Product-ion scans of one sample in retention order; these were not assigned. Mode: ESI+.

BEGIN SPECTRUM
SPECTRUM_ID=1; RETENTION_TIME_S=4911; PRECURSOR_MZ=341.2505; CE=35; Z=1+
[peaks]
{323.2554, 1000}
{305.2614, 38}
{299.3352, 12}
{295.2804, 15}
{271.2794, 10}
{259.1761, 13}
{247.2269, 46}
{174.8644, 16}
{161.1323, 11}
{121.1473, 16}
{109.0634, 18}
END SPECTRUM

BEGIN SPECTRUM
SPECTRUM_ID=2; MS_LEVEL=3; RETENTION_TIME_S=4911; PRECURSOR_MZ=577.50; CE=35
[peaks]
{531.6994, 21}
{521.1920, 33}
{503.9473, 123}
{503.3414, 145}
{425.2863, 127}
{377.4865, 45}
{340.4666, 129}
{339.7858, 28}
{339.1482, 53}
{321.2640, 183}
{313.3368, 46}
{312.0968, 101}
{267.2025, 71}
{265.1720, 1000}
{247.2797, 274}
{239.1481, 304}
{237.1761, 282}
{221.0912, 218}
{204.9901, 50}
{187.0485, 55}
{177.2063, 114}
END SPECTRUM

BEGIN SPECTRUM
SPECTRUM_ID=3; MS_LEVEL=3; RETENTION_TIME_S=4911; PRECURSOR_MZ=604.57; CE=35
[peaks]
{529.6159, 48}
{512.4778, 33}
{511.6551, 50}
{493.4643, 52}
{470.8163, 127}
{457.0953, 43}
{340.4991, 94}
{339.4944, 277}
{337.2993, 54}
{324.0936, 56}
{321.2642, 93}
{266.2840, 334}
{265.2402, 1000}
{248.2545, 91}
{247.3655, 81}
{237.2998, 73}
{195.0442, 70}
{182.8839, 36}
END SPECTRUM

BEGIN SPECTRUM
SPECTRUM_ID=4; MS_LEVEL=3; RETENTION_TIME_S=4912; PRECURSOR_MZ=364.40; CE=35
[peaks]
{266.4011, 1000}
END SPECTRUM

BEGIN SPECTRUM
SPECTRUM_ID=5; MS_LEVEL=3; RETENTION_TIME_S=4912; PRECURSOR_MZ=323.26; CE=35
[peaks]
{307.4502, 39}
{305.3163, 1000}
{295.2232, 76}
{287.3425, 206}
{281.1740, 135}
{279.3812, 55}
{267.2982, 114}
{265.4506, 43}
{247.3110, 233}
{245.2640, 325}
{241.2348, 69}
{234.9443, 48}
{219.4016, 66}
{213.0699, 45}
{211.2028, 39}
{205.1214, 92}
{196.7185, 76}
{187.1081, 76}
{183.1034, 274}
{181.0185, 52}
{178.9751, 59}
{175.0747, 135}
{173.0375, 67}
{170.9056, 55}
{168.8886, 136}
{165.0845, 67}
{162.9354, 104}
{158.8485, 73}
{157.0349, 91}
{155.1348, 52}
{149.2330, 141}
{134.9760, 55}
{128.9736, 45}
{121.1434, 62}
{117.1076, 66}
{109.1332, 50}
END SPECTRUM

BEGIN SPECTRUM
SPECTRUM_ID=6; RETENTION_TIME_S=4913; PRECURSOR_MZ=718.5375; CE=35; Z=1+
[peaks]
{577.5964, 1000}
END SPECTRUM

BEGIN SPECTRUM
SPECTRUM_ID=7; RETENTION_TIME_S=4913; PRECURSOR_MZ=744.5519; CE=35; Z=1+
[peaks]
{603.4977, 1000}
END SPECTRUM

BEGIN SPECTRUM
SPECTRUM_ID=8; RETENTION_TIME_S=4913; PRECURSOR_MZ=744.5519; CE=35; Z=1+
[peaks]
{727.7598, 42}
{604.6702, 1000}
{603.8672, 260}
{561.4709, 26}
END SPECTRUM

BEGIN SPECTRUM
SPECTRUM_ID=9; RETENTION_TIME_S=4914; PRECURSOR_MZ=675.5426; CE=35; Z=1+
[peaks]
{658.4713, 42}
{657.5248, 1000}
{642.8171, 18}
{639.2476, 28}
{637.7750, 39}
{630.8537, 58}
{629.6047, 27}
{625.0808, 34}
{585.3607, 59}
{577.6436, 64}
{552.5963, 130}
{549.5817, 54}
{540.3862, 40}
{514.2322, 37}
{447.3112, 40}
{433.3176, 28}
{431.2239, 156}
{422.3102, 36}
{394.2255, 88}
{385.3158, 56}
{337.3196, 43}
{309.1811, 105}
END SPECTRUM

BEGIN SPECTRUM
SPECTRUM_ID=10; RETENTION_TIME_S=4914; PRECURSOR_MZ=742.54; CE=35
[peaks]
{724.3798, 37}
{703.2331, 30}
{689.5900, 11}
{683.2678, 17}
{643.2269, 14}
{602.2214, 31}
{601.5596, 1000}
{595.6397, 31}
{594.9821, 13}
{580.6356, 15}
{577.3656, 22}
{496.2834, 28}
{383.3789, 13}
{356.0425, 12}
{283.9215, 17}
END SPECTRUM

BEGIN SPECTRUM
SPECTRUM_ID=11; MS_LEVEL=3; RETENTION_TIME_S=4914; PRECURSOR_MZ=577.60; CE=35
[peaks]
{503.5652, 372}
{466.7097, 43}
{363.4657, 75}
{340.5395, 53}
{325.2828, 41}
{321.5253, 12}
{313.5490, 86}
{311.5883, 120}
{303.5902, 13}
{296.8983, 12}
{293.4827, 20}
{279.2698, 74}
{277.6166, 19}
{265.3629, 1000}
{261.2795, 34}
{253.2096, 14}
{247.3383, 145}
{239.7038, 60}
{238.9893, 311}
{237.1593, 60}
{227.1349, 27}
{221.2524, 55}
{205.2018, 61}
{194.6066, 59}
{179.1725, 42}
{165.0896, 20}
{162.9911, 14}
END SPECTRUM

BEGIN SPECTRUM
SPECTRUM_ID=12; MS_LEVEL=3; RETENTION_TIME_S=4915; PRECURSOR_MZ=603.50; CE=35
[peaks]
{359.5600, 70}
{339.3542, 138}
{337.0205, 21}
{323.2287, 105}
{295.8749, 28}
{265.3214, 1000}
{247.2751, 133}
{215.1526, 59}
{201.1516, 113}
END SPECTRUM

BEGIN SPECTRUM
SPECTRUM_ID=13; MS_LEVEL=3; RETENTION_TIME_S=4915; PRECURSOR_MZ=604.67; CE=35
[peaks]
{376.3920, 175}
{265.9522, 692}
{264.5673, 542}
{263.4356, 1000}
{248.2332, 192}
{246.5293, 210}
{224.3629, 580}
{192.4204, 174}
END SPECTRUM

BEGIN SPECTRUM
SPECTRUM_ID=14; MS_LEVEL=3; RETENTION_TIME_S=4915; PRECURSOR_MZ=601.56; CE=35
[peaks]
{544.2604, 88}
{393.3652, 205}
{341.3206, 429}
{340.5417, 233}
{339.3648, 1000}
{337.0595, 164}
{301.3330, 316}
{263.4419, 244}
END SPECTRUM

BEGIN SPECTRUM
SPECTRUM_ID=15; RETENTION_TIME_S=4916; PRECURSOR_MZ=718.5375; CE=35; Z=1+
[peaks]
{577.5155, 1000}
END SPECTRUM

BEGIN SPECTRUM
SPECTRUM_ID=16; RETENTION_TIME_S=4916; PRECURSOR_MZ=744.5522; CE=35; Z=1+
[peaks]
{726.9262, 14}
{603.6014, 1000}
END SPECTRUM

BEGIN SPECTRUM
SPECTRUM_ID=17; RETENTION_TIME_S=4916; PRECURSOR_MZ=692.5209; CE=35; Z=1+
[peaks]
{675.5203, 15}
{674.5887, 26}
{551.6068, 1000}
{550.5793, 74}
END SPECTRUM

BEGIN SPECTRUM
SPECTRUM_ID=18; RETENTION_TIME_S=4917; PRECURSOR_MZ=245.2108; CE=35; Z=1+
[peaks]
{228.0679, 90}
{227.0766, 772}
{217.1656, 1000}
{200.8462, 19}
{200.1441, 43}
{199.1134, 77}
{189.0818, 52}
{173.1556, 15}
{171.0355, 25}
{161.2011, 19}
{144.8947, 19}
{128.0888, 16}
{120.0377, 263}
{85.9213, 95}
END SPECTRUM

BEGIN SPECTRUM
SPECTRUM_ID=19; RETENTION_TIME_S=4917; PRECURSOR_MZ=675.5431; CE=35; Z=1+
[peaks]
{658.5810, 67}
{657.4952, 1000}
{644.4035, 183}
{639.3320, 39}
{612.4240, 28}
{598.4197, 34}
{587.6043, 18}
{585.8461, 47}
{576.3080, 85}
{559.6279, 62}
{534.8926, 65}
{519.4045, 145}
{512.8795, 95}
{492.5142, 16}
{471.2346, 31}
{418.4109, 50}
{403.8716, 12}
{392.6528, 52}
{391.3292, 24}
{354.0760, 84}
{347.0064, 36}
{327.3766, 48}
{325.3117, 23}
{321.7479, 65}
{311.2280, 43}
{308.8665, 22}
{293.3088, 66}
END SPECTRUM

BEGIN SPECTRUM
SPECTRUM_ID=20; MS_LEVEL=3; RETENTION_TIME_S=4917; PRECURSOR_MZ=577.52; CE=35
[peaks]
{503.5051, 296}
{433.4893, 52}
{337.3787, 60}
{321.3092, 198}
{295.3233, 166}
{293.4594, 166}
{265.1846, 1000}
{250.9281, 47}
{247.2395, 281}
{239.1337, 331}
{237.2506, 245}
{219.2012, 43}
{187.3362, 154}
END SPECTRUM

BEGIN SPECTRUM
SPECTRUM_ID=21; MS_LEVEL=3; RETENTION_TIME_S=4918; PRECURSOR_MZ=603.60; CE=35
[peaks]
{547.6061, 30}
{531.7236, 25}
{529.5546, 287}
{511.9922, 73}
{493.4854, 18}
{483.5028, 17}
{431.3428, 15}
{411.5347, 38}
{339.3911, 339}
{323.4391, 19}
{321.3448, 216}
{303.6049, 70}
{265.2906, 1000}
{247.3486, 375}
{237.3136, 42}
{223.1036, 50}
{204.8161, 25}
{193.1278, 38}
{177.1740, 37}
END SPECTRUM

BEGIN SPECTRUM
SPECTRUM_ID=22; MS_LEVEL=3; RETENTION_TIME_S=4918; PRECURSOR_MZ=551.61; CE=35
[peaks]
{325.0580, 185}
{313.4044, 124}
{267.0200, 229}
{249.1325, 250}
{239.3012, 904}
{221.0390, 303}
{219.2588, 298}
{210.9812, 1000}
END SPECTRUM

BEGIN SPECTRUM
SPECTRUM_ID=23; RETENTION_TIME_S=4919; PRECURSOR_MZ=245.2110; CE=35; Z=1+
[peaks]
{227.1641, 1000}
{217.1561, 643}
{213.1873, 13}
{209.1534, 33}
{200.0881, 96}
{181.0784, 25}
{172.9395, 15}
{168.9980, 24}
{155.8760, 13}
{154.1745, 21}
{147.0551, 89}
{145.1120, 36}
{131.9361, 82}
{131.1138, 30}
{120.0303, 319}
{109.9772, 19}
{95.1182, 37}
{85.9667, 133}
{69.9003, 115}
END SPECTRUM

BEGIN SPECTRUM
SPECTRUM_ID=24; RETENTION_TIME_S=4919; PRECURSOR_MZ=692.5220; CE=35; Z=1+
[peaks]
{674.4370, 38}
{603.7021, 25}
{551.5007, 1000}
{547.3647, 10}
{498.9522, 18}
END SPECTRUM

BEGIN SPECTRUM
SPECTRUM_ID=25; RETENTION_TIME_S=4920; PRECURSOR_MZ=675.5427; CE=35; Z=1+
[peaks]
{657.8039, 1000}
{657.1404, 286}
{639.4899, 141}
{598.5416, 270}
{589.7125, 257}
{569.4336, 81}
{550.7147, 55}
{543.4426, 49}
{539.8780, 203}
{489.9302, 29}
{364.3930, 109}
{307.1370, 123}
{281.2676, 72}
{262.2609, 59}
{238.2327, 81}
END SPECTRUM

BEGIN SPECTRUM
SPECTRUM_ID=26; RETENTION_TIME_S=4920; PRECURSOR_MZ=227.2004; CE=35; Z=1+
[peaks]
{209.1096, 1000}
{191.1827, 299}
{185.0288, 18}
{171.0194, 33}
{157.0144, 50}
{149.0724, 12}
{143.0026, 32}
{138.9413, 13}
{135.1466, 19}
{129.0780, 27}
{124.9993, 11}
{114.9793, 13}
{113.0219, 13}
END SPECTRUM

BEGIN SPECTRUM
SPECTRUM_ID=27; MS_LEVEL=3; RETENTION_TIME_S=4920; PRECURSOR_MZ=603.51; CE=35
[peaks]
{585.7264, 75}
{547.5112, 100}
{529.5248, 170}
{511.7139, 163}
{417.6570, 30}
{340.4983, 19}
{339.3341, 764}
{321.3528, 59}
{285.3639, 53}
{277.2570, 34}
{265.2349, 1000}
{251.2254, 59}
{247.4067, 305}
{191.0624, 64}
{180.9350, 69}
END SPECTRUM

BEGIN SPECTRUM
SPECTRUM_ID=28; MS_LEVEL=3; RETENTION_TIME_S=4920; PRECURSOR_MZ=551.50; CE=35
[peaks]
{407.1851, 258}
{315.1832, 182}
{286.5854, 91}
{285.2521, 95}
{282.2101, 214}
{239.2035, 1000}
{210.7219, 179}
{165.0359, 68}
END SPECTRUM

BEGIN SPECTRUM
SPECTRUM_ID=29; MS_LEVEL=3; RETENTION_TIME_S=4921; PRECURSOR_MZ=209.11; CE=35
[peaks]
{191.1820, 1000}
{164.8649, 10}
{163.0686, 23}
{151.0551, 27}
{148.9975, 56}
{138.8933, 11}
{136.9969, 28}
{135.0955, 67}
{124.9592, 15}
{122.9543, 26}
{121.0567, 33}
{110.9638, 28}
{108.8863, 38}
{107.0267, 25}
{98.9252, 12}
{94.9548, 43}
{92.6017, 15}
{82.9864, 18}
{81.0357, 33}
END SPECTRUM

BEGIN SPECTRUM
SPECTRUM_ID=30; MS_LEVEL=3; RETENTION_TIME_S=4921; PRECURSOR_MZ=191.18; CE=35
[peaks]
{163.1124, 226}
{149.0401, 896}
{135.0227, 1000}
{123.6384, 15}
{123.0270, 137}
{121.0239, 591}
{118.9342, 16}
{110.9725, 23}
{108.9514, 295}
{107.0737, 95}
{105.0212, 25}
{96.9350, 27}
{95.0159, 301}
{92.9425, 132}
{80.9226, 30}
{70.7768, 21}
{69.0342, 16}
END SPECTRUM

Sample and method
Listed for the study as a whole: food metagenome, blank sample
Acquired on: LTQ-FT (Thermo Fisher Scientific)
Sample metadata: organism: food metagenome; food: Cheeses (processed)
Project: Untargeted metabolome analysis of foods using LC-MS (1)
